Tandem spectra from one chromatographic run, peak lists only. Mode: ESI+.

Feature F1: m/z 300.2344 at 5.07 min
strong (>30%): 298.2179 300.2337
medium (5-30%): 159.0682 172.0748 184.0759 185.0824 186.0892
weak (<5%): 158.0551 160.0726 168.0824 173.0800 198.0955

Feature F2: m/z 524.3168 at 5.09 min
strong (>30%): 211.1316 357.1920 381.2624
medium (5-30%): 97.0704 119.8750 153.1251 169.0430 187.0569 207.0188 253.1264 264.0522 290.1683 313.1354 319.1533 358.1837 373.2373 379.2372 382.2677

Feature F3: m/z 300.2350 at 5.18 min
strong (>30%): 298.2180 300.2331
medium (5-30%): 159.0676 160.0723 172.0752 184.0756 185.0828
weak (<5%): 158.0598 168.0824 173.0824 186.0912 198.0885

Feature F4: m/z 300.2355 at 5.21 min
strong (>30%): 298.2180 300.2346
medium (5-30%): 159.0691 172.0761 184.0747 185.0824
weak (<5%): 158.0627 160.0737 168.0788 173.0822 186.0889 198.0934

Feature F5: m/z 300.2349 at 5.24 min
strong (>30%): 300.2328
medium (5-30%): 159.0688 172.0769 184.0763 185.0828 298.2174
weak (<5%): 158.0520 160.0725 168.0821 173.0821 175.0566 186.0944 187.0606 198.0927 210.7681 215.1304 229.1380 237.2980

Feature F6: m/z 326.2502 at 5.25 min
strong (>30%): 172.0746 324.2315 326.2487
medium (5-30%): 159.0662 160.0728 173.0800 184.0741 185.0829 186.0890 198.0891
weak (<5%): 146.0363 175.0602 176.0694 183.0627 190.0301 197.0774 199.1001 224.1064

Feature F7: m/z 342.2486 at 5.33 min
strong (>30%): 159.0695 172.0773 184.0744 340.2299
medium (5-30%): 146.0522 158.0622 160.0715 162.0512 173.0761 174.0582 175.0582 186.0575 196.0749 198.0834 200.1031 228.1384 272.1607 324.2254

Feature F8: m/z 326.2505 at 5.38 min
strong (>30%): 172.0750 326.2482
medium (5-30%): 159.0665 173.0845 184.0770 185.0840 198.0902 324.2300
weak (<5%): 160.0716 174.0843 183.0682 186.0931 190.0246 199.0991 200.1046 211.1048 224.0983 243.9019

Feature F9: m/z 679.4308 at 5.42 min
strong (>30%): 135.1168 153.1279 163.1474 171.1384 181.1610 199.1688
medium (5-30%): 136.1167 153.0529 154.1328 172.1438 189.1484 200.1716 217.1805 239.0908 240.0877 257.1050 275.1105 293.1144

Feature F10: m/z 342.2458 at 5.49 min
strong (>30%): 342.2430
medium (5-30%): 146.0571 159.0672 160.0767 172.0740 173.0800 175.0636 184.0752 186.0982 188.0674 198.0838 324.2296 340.2280
weak (<5%): 158.0680 183.0711 185.0813 230.1168 254.1414

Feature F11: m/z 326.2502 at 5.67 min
strong (>30%): 326.2473
medium (5-30%): 114.0367 128.0562 137.0071 146.0258 159.0686 160.0695 169.0879 172.0708 173.0788 184.0729 185.0790 186.0981 190.0336 200.0710 227.0999 256.1876 273.9197

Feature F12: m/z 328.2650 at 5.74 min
strong (>30%): 159.0654 326.2502 328.2651
medium (5-30%): 91.0563 120.0495 146.0217 158.9989 172.0755 173.0816 180.0518 184.0765 185.0838 186.0886 200.1074 213.1158 214.0939 273.1295 282.1783

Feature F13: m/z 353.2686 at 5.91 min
strong (>30%): 159.0648 172.0764
medium (5-30%): 102.0947 105.0722 116.0742 184.0766 185.0811 186.0915 219.1974 228.1371 230.0682 280.1687 310.3327

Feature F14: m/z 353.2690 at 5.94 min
strong (>30%): 159.0666 172.0732 186.0880 311.2894
medium (5-30%): 146.0675 173.0806 192.0829 199.0993 219.1837 228.1478 299.2271 301.3257 312.2551

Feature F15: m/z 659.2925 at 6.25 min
strong (>30%): 659.2847
medium (5-30%): 340.2951 371.2337 392.1678 603.8867
weak (<5%): 337.0108 393.2263 397.2734 583.2800 639.3052

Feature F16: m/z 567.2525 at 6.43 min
strong (>30%): 294.0593
medium (5-30%): 121.1063 123.0429 165.1576 167.1294 198.0926 252.0320 265.2547 267.0159 268.0233 269.0992 283.0460 288.1951 295.0651 296.0607 296.1923 323.0363 340.0846

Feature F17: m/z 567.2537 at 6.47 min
strong (>30%): 294.0610 295.0683
medium (5-30%): 97.0979 111.1220 158.0598 171.1414 247.2487 251.0513 265.2574 267.0208 282.0388 282.1715 287.1896 408.2449 424.2263 481.2552 564.3189 567.2525

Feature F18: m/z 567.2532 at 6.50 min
strong (>30%): 294.0621
medium (5-30%): 295.0652 567.2484
weak (<5%): 113.0993 135.1185 167.1786 227.2054 247.2379 251.0281 265.0551 266.0588 275.2820 296.0602 416.3593 499.9889 508.1890 523.2717 535.2082

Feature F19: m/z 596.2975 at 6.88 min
strong (>30%): 596.2957
medium (5-30%): 90.0615 198.0838 270.1879 286.1754 288.1902 300.2321 302.1015 309.1663 310.1309 311.1870 314.2122 337.1095 341.3555 370.1184 437.2302 497.2953 593.4555

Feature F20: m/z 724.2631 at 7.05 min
strong (>30%): 683.2372 684.2405 685.2368 685.4440
medium (5-30%): 415.1105 667.1943 669.2076 686.2451 686.4427
weak (<5%): 293.0005 349.0562 359.0586 377.0753 399.0775 433.1194 493.1461 549.2286 627.1791

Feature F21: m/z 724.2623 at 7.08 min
strong (>30%): 683.2359 685.4411 686.4472
medium (5-30%): 667.2026 684.2404 685.2308
weak (<5%): 315.0234 333.0417 382.0735 415.1118 433.1222 493.1609 607.4008 668.2205 669.2009 686.2287 687.4432 722.3605

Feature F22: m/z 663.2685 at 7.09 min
strong (>30%): 383.1399 439.2016 495.2647 551.3309 607.3923
medium (5-30%): 260.1528 272.1999 327.0782 328.0872 335.1677 384.1495 440.2094 496.2696 497.2786 523.4655 552.3309 553.3378 608.3957

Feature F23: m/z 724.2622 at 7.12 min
strong (>30%): 685.4351 686.4363
medium (5-30%): 683.2259 685.2212
weak (<5%): 495.2658 667.2112 684.2328 686.2228 687.4399

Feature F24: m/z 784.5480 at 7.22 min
strong (>30%): 122.0975
medium (5-30%): 123.0963 495.2656 607.3905
weak (<5%): 124.0889 298.2265 308.2491 331.1532 439.2117 551.3299 685.4492

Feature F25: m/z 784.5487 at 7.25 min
strong (>30%): 122.0961
medium (5-30%): 123.0953 124.0845 146.9861 195.0009 197.1340 300.9394 495.2602 496.2487 607.3784
weak (<5%): 140.1436 439.1990 551.3588 552.3253 663.4264 674.4438 782.5467

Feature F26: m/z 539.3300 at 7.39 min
strong (>30%): 497.2738
medium (5-30%): 441.2105 498.2733 499.2694 537.3872 539.3253
weak (<5%): 264.2686 385.1563 439.2968 442.2241 515.2823 536.6086

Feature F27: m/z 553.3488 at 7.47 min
strong (>30%): 497.2796 550.6275 551.6385
medium (5-30%): 197.1160 235.0450 260.1698 261.0464 272.1610 286.1727 288.1952 298.3520 299.3348 308.1023 441.2014 464.3611 498.2818 505.3632 551.3426

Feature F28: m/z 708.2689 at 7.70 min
strong (>30%): 667.2395 668.2416 669.2360
medium (5-30%): 299.0229 333.0611 335.0636 433.1181 651.2045 652.1974 653.2108 670.2385 685.2454
weak (<5%): 279.1101 301.0258 317.0442 383.0809 417.1118 667.7382

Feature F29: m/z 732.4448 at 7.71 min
strong (>30%): 526.2744 732.4358
medium (5-30%): 172.0771 184.0772 258.1565 259.1595 338.1259 340.1208 397.1821 452.2080 470.2239 508.2733 509.2839 519.2139 527.2661 658.3646 676.3796 677.3839

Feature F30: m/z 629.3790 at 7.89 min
strong (>30%): 629.3743
medium (5-30%): 167.0634 203.1482 288.1842 299.3048 316.2217 496.2482 591.5930

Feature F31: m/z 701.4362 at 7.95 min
strong (>30%): 701.4333
medium (5-30%): 123.0711 167.2035 220.1326 226.9470 252.2344 260.1511 274.1836 373.2393 409.1470 461.3577 497.2711 637.8895 697.4969 698.4768

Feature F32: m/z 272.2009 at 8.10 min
strong (>30%): 159.0665 172.0731 270.1832
medium (5-30%): 160.0765 162.0502 163.0498 168.0689 173.0718 175.0646 184.0701 185.0764 186.0789 188.0700 198.0973 199.0948

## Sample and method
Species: Pseudomonas aeruginosa
Instrument: microTOF LC
Run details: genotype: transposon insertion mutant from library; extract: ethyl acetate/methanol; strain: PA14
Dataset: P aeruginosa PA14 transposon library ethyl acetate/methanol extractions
